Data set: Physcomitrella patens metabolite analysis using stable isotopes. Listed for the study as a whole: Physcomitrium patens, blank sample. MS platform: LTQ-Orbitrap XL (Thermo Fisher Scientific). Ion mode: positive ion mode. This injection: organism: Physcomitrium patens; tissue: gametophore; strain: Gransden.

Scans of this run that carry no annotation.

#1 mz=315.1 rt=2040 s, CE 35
216.2=4.9
223.0=9.8
269.1=12.7
270.2=10.6
273.8=41.9
279.2=6.7
297.0=100.0
298.3=5.9
306.1=4.0

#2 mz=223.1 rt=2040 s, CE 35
183.0=18.1
207.3=10.2
208.1=100.0
210.1=8.1

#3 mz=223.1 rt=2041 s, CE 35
207.1=100.0
208.1=18.8
209.1=9.5

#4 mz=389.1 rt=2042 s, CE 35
149.2=15.1
166.9=7.5
223.1=6.6
296.9=100.0
325.1=11.0
371.1=18.5

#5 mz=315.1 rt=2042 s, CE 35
223.2=7.3
268.9=9.6
270.0=6.7
273.6=25.0
279.2=10.7
297.1=100.0
298.4=9.1
315.2=5.1

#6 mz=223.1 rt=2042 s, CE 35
183.1=21.0
207.3=8.8
208.1=100.0
210.1=9.6

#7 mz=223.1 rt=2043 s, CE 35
207.1=100.0
208.1=19.0
209.1=9.6

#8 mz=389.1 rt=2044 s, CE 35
149.1=8.0
166.9=5.2
223.2=6.0
296.9=100.0
325.0=10.4
326.0=4.1
371.1=22.6

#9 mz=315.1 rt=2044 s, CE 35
223.0=6.6
233.1=7.5
269.4=7.4
273.3=8.3
274.0=30.3
287.2=5.1
296.5=23.5
297.2=100.0
299.2=5.9

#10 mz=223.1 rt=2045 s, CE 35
183.0=18.9
207.2=8.4
208.1=100.0
210.0=9.6

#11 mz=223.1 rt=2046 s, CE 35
183.1=4.5
207.1=100.0
208.1=20.3
209.1=8.9

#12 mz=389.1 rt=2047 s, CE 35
149.2=10.9
167.0=6.9
223.0=4.3
296.9=100.0
325.2=11.2
326.2=5.3
370.5=4.8
371.2=14.5

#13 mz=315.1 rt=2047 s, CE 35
177.3=4.3
223.1=10.0
255.9=5.9
269.2=8.5
269.9=5.0
273.9=31.7
279.4=8.1
283.1=6.0
296.5=16.3
297.1=100.0
314.9=5.8

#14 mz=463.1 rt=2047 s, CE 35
177.2=6.5
280.5=11.3
296.9=9.3
325.5=12.1
363.5=6.2
371.0=28.1
381.3=16.3
382.3=19.6
384.0=5.8
399.3=22.9
400.3=19.9
404.0=8.4
416.7=11.3
418.1=10.6
421.9=58.0
422.6=7.4
433.5=9.8
437.3=12.4
439.5=21.3
442.7=28.7
445.1=100.0
454.0=10.0

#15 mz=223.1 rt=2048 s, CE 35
183.0=5.1
207.1=100.0
208.1=19.6
209.1=8.2

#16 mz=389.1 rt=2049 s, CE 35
149.1=12.8
166.8=5.2
223.0=5.2
296.9=100.0
325.2=12.1
371.0=19.3

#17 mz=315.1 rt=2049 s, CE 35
185.3=4.1
223.3=11.5
245.2=5.9
256.1=7.2
269.1=15.8
270.1=12.9
272.6=7.5
274.0=30.2
279.2=10.3
287.3=7.2
296.5=30.1
297.2=100.0

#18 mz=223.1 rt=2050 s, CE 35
183.1=15.6
207.0=5.8
208.1=100.0
210.1=7.1

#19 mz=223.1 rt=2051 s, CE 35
183.0=4.8
207.1=100.0
208.1=20.3
209.1=8.8

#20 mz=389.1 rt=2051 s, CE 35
149.1=12.2
166.9=7.2
281.1=4.1
296.9=100.0
325.0=16.8
326.1=4.5
343.2=4.7
371.0=17.7

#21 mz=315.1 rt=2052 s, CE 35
223.1=14.6
269.3=8.2
270.2=6.7
273.7=33.3
274.4=4.2
279.0=4.5
297.0=100.0
306.1=5.5

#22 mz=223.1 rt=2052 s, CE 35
183.0=15.1
207.0=5.8
208.1=100.0
210.0=8.2

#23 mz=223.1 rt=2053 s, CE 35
207.1=100.0
208.1=18.7
209.0=9.0

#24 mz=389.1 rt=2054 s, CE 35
149.1=11.2
167.0=8.4
223.1=5.9
296.4=9.8
297.1=100.0
325.0=9.0
326.1=7.8
343.2=4.0
352.9=4.6
370.4=4.2
371.1=19.2

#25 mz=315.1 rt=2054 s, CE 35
97.2=4.0
193.5=5.7
216.2=5.2
220.5=4.0
223.1=11.1
234.3=10.1
234.9=4.9
251.2=4.8
257.3=4.3
269.2=20.1
270.2=9.6
273.3=12.3
274.0=29.2
279.1=6.3
283.3=4.2
287.1=7.2
294.5=16.0
295.3=4.7
296.4=21.4
297.0=100.0
297.7=6.0
311.9=5.3

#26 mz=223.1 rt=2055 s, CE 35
183.0=19.0
207.2=8.7
208.1=100.0
210.1=8.5

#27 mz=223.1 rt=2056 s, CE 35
207.1=100.0
208.1=17.9
209.1=8.0

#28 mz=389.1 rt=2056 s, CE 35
149.2=9.0
166.8=7.7
297.0=100.0
325.1=14.5
326.3=7.3
371.0=21.5

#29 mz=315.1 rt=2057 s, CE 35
121.1=4.6
159.3=5.4
211.4=4.1
223.2=12.2
268.7=6.9
269.4=6.3
270.2=8.5
272.3=4.2
273.3=10.9
274.0=12.8
279.0=5.5
286.5=7.7
287.2=5.3
297.0=100.0
306.3=6.9

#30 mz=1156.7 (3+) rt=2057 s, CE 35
1028.4=6.2
1029.9=6.5
1086.7=7.0
1121.2=10.1
1122.4=12.5
1138.1=9.8
1144.0=48.8
1227.9=13.2
1229.5=6.5
1285.6=9.5
1393.7=7.8
1451.1=8.0
1451.9=6.6
1484.8=13.4
1486.0=19.2
1493.3=16.9
1494.2=62.5
1495.1=100.0
1496.0=26.2
1550.0=9.3
1551.4=19.0
1595.5=8.6

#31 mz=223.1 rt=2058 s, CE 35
183.0=4.1
207.1=100.0
208.1=17.5
209.1=9.7

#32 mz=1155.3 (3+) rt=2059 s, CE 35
1029.0=6.2
1029.9=6.6
1031.1=7.7
1086.9=5.2
1087.8=5.3
1123.6=7.8
1138.9=5.4
1144.5=20.9
1145.2=6.1
1172.6=5.7
1228.8=4.8
1229.8=8.9
1442.9=5.1
1451.6=17.7
1485.7=8.1
1486.9=12.5
1494.1=13.3
1494.8=14.0
1495.9=100.0
1552.5=5.3
1553.1=7.1
1595.9=6.2

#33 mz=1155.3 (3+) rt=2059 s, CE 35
1085.7=8.6
1119.9=5.5
1120.8=4.6
1136.9=6.2
1143.1=44.3
1170.1=5.0
1227.1=12.8
1283.6=5.8
1391.7=7.6
1392.7=5.2
1449.1=9.0
1449.8=9.2
1450.5=13.2
1483.3=5.3
1484.3=17.8
1485.5=4.7
1491.5=7.1
1492.2=17.1
1493.5=100.0
1549.6=8.8
1550.5=5.0
1592.6=4.7

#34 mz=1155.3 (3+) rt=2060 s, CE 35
1028.9=7.2
1085.5=6.5
1086.4=8.2
1122.3=9.1
1143.9=38.4
1171.8=7.0
1228.0=9.6
1229.0=9.9
1284.4=8.4
1350.2=7.1
1392.8=8.8
1393.9=6.4
1450.9=19.8
1451.8=9.0
1485.8=17.8
1486.8=6.7
1493.0=9.2
1493.9=68.6
1495.0=100.0
1496.0=13.1
1551.5=17.6
1594.8=6.5

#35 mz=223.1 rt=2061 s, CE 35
207.1=100.0
208.1=17.4
209.0=9.6

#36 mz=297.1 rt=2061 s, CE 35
281.1=100.0

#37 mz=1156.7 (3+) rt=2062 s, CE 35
1085.9=8.6
1121.9=7.6
1137.6=7.9
1144.1=47.2
1171.2=7.7
1228.0=13.7
1229.0=13.5
1285.4=9.6
1393.5=14.0
1442.1=8.0
1450.4=9.0
1451.3=20.7
1484.8=8.2
1485.6=26.4
1486.5=17.7
1493.6=38.0
1494.4=48.7
1495.1=100.0
1496.1=18.6
1550.7=8.7
1551.5=13.7
1552.3=7.6

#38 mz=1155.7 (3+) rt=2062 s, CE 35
1085.0=11.5
1085.8=9.7
1086.8=10.2
1121.2=16.5
1134.7=8.5
1143.0=55.2
1171.3=8.5
1226.9=16.6
1227.7=13.8
1228.3=9.8
1284.3=8.4
1391.0=8.6
1392.2=12.7
1449.3=26.0
1450.1=17.0
1483.6=21.2
1484.8=27.9
1492.3=55.0
1493.1=100.0
1494.0=99.2
1550.2=15.4
1593.2=10.2

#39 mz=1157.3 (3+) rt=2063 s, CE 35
1030.2=9.9
1086.6=7.7
1087.8=8.6
1123.4=9.2
1129.2=8.2
1138.6=7.0
1144.6=47.1
1229.0=14.3
1230.0=12.7
1287.3=7.1
1393.6=8.2
1394.6=8.6
1451.2=10.9
1451.9=14.9
1485.9=10.0
1486.9=22.4
1493.8=8.5
1494.4=17.2
1495.2=80.9
1496.1=100.0
1552.4=17.2
1595.9=8.5

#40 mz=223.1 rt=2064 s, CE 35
183.0=4.4
207.1=100.0
208.0=20.6
209.1=9.0

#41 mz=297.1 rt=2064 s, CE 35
281.1=100.0

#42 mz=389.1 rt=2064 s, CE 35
149.2=11.2
166.9=6.5
223.2=5.7
296.9=100.0
325.2=5.2
371.0=23.1

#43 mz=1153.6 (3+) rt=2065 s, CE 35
979.0=6.0
1028.0=12.9
1029.7=7.2
1085.9=14.6
1121.4=12.9
1143.2=41.4
1170.7=7.4
1226.9=6.6
1228.0=18.1
1283.9=9.1
1392.1=10.2
1393.0=8.6
1449.4=18.4
1450.3=11.9
1484.1=10.7
1484.9=11.2
1492.9=100.0
1494.0=72.1
1495.0=7.9
1549.5=6.8
1550.3=25.8
1594.3=8.5

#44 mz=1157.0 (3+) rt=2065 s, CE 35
1031.0=6.6
1086.4=13.1
1087.5=18.1
1123.3=6.9
1128.8=11.5
1144.3=40.2
1172.1=7.9
1228.8=21.1
1286.4=13.3
1392.8=9.1
1393.8=14.1
1394.5=9.8
1452.0=17.4
1485.9=12.7
1486.9=8.4
1493.6=9.6
1494.2=35.9
1495.0=100.0
1495.9=85.8
1551.6=15.6
1552.6=9.5
1594.8=9.3

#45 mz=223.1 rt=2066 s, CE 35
183.0=4.8
207.1=100.0
208.1=20.8
209.1=7.7

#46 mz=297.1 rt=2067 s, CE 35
281.1=100.0

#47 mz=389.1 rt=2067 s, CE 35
149.1=11.5
166.8=8.5
223.1=6.0
297.0=100.0
325.1=5.0
370.6=5.9
371.2=15.0

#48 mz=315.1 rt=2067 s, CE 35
223.3=10.2
255.1=4.2
269.2=15.8
270.3=12.0
274.0=28.1
279.3=7.6
287.6=9.8
291.6=4.4
296.3=12.4
297.0=100.0
298.1=5.0
299.0=7.6
306.0=4.6
315.0=4.8

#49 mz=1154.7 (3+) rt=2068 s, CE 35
478.7=15.1
980.8=14.7
1028.8=16.9
1085.5=17.4
1086.8=27.4
1144.0=100.0
1227.8=29.0
1286.1=15.3
1349.9=14.2
1442.8=14.7
1450.3=22.7
1452.0=13.7
1485.5=24.6
1486.2=21.5
1493.2=45.0
1494.3=50.9
1495.0=81.3
1495.8=61.1
1496.7=17.9
1551.5=44.2
1594.2=13.7
1595.8=20.4

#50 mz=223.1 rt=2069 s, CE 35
183.1=4.3
207.1=100.0
208.1=20.4
209.1=8.5

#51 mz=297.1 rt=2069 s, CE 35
281.1=100.0

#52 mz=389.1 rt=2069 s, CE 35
149.0=10.9
166.7=7.9
223.1=7.6
297.0=100.0
325.2=5.7
353.1=5.0
371.0=22.1

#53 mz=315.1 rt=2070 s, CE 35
107.2=4.2
161.3=4.1
223.2=13.2
269.2=16.5
271.5=8.6
273.9=28.7
279.3=7.3
297.0=100.0
298.3=4.3
299.0=5.1
314.9=4.9

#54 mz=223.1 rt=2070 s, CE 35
183.0=20.9
207.4=12.8
208.1=100.0
210.1=8.5

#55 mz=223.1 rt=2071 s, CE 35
207.1=100.0
208.1=18.3
209.0=8.7

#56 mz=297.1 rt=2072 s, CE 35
281.1=100.0

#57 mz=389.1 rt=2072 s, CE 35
149.2=9.7
166.8=8.5
223.1=5.3
281.2=4.2
297.0=100.0
325.2=7.1
370.5=4.0
371.2=24.0

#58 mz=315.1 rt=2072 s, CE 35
95.2=4.6
186.9=4.8
198.4=4.1
203.2=5.9
219.4=4.9
223.2=7.4
250.7=4.2
251.8=5.6
255.2=6.4
269.1=8.1
270.1=4.9
273.7=34.1
279.1=4.7
287.2=6.8
297.0=100.0
298.2=9.2
299.1=6.5

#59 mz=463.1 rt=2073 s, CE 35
169.0=8.2
194.1=11.3
223.0=15.7
281.3=9.9
297.0=7.8
343.2=11.8
371.2=12.9
376.3=6.7
381.4=7.5
398.9=14.0
400.1=8.5
403.7=6.6
417.1=16.7
418.3=10.3
422.0=62.2
427.2=19.9
431.3=14.4
432.0=6.7
442.4=16.7
444.6=41.2
445.2=100.0
453.0=8.1

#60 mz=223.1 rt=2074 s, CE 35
183.1=4.4
207.1=100.0
208.1=20.6
209.1=10.1

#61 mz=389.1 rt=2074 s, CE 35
149.1=11.4
166.9=6.7
223.0=6.0
281.1=4.4
296.4=7.4
297.1=100.0
325.2=5.2
371.0=17.9

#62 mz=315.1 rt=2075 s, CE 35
156.7=4.3
223.2=14.7
255.3=4.8
257.0=4.5
269.1=13.3
273.5=9.2
274.1=22.1
287.1=8.0
297.0=100.0
298.7=4.0

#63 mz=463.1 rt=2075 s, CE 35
175.4=8.7
223.1=7.4
251.3=7.3
267.1=6.9
297.1=13.2
325.2=12.8
326.0=7.6
365.6=10.7
370.7=11.9
381.4=8.5
384.6=6.7
398.7=9.9
399.3=12.0
406.2=6.3
418.1=8.1
421.8=41.5
422.5=9.7
427.1=9.0
440.9=7.6
443.1=9.6
444.4=15.1
445.2=100.0
